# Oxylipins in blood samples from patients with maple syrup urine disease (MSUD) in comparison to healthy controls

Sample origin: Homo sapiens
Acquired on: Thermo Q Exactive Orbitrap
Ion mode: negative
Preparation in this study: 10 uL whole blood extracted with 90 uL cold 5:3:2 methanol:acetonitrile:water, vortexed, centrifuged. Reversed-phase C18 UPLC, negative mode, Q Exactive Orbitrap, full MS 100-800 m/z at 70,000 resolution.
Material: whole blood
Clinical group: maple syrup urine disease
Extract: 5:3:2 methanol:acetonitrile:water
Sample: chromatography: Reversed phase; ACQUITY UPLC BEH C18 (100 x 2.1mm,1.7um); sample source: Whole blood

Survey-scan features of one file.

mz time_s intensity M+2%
131.035 3 2.5e5 -
246.886 8 5.6e4 -
128.009 8 5.5e4 -
277.131 10 5.5e4 -
264.136 11 6.0e4 -
205.098 11 5.4e4 -
127.058 11 6.1e4 -
135.044 12 6.2e4 -
101.034 12 6.2e4 -
275.152 13 6.8e4 -
265.131 13 6.7e4 -
239.115 13 6.6e4 -
268.130 13 5.6e4 -
202.083 16 6.5e4 -
254.917 17 5.8e4 -
237.124 17 5.5e4 -
199.133 18 5.6e4 -
128.009 18 5.4e4 -
100.932 18 5.4e4 -
190.928 19 6.1e4 -
260.115 20 1.0e5 -
252.099 20 7.2e4 -
166.061 22 6.0e5 -
131.035 22 5.9e5 -
119.024 22 5.1e5 -
157.051 22 4.9e5 -
189.077 22 4.9e5 -
147.067 22 4.9e5 -
160.051 22 4.3e5 -
177.077 22 4.3e5 -
171.067 22 4.3e5 -
178.061 22 4.2e5 -
119.034 22 3.9e5 -
150.030 22 3.9e5 -
161.046 22 3.8e5 -
138.030 22 3.7e5 -
126.030 22 3.7e5 -
179.057 22 3.7e5 -
187.062 22 3.6e5 -
193.072 22 3.4e5 -
146.035 22 3.4e5 -
141.029 22 3.3e5 -
191.057 22 3.1e5 -
144.056 22 3.0e5 -
205.073 22 2.9e5 -
202.073 22 2.8e5 -
216.089 22 2.5e5 -
137.046 22 2.4e5 -
173.046 22 2.3e5 -
151.061 22 2.3e5 -
186.078 22 2.2e5 -
176.046 22 2.1e5 -
149.035 22 2.1e5 -
219.088 22 2.1e5 -
182.056 22 2.0e5 -
168.040 22 2.0e5 -
194.056 22 2.0e5 -
190.073 22 1.9e5 -
190.061 22 1.9e5 -
172.062 22 1.8e5 -
153.029 22 1.7e5 -
196.072 22 1.7e5 -
165.041 22 1.6e5 -
135.019 22 1.6e5 -
232.084 22 1.6e5 -
188.057 22 1.5e5 -
198.078 22 1.5e5 -
167.056 22 1.5e5 -
203.057 22 1.4e5 -
135.030 22 1.4e5 -
228.089 22 1.4e5 -
180.041 22 1.4e5 -
220.084 22 1.4e5 -
204.088 22 1.4e5 -
208.072 22 1.3e5 -
195.088 22 1.3e5 -
142.040 22 1.3e5 -
162.030 22 1.3e5 -
181.072 22 1.3e5 -
172.051 22 1.3e5 -
209.067 22 1.3e5 -
156.040 22 1.3e5 -
218.068 22 1.2e5 -
158.035 22 1.1e5 -
246.100 22 1.1e5 -
177.041 22 1.1e5 -
221.068 22 1.0e5 -
176.057 22 1.0e5 -
184.062 22 1.0e5 -
158.071 22 1.0e5 -
147.030 22 1.0e5 -
115.029 22 9.8e4 -
223.083 22 9.8e4 -
235.083 22 9.2e4 -
100.003 22 8.6e4 -
183.067 22 8.3e4 -
206.068 22 8.3e4 -
229.083 22 8.3e4 -
158.045 22 8.1e4 -
124.014 22 8.1e4 -
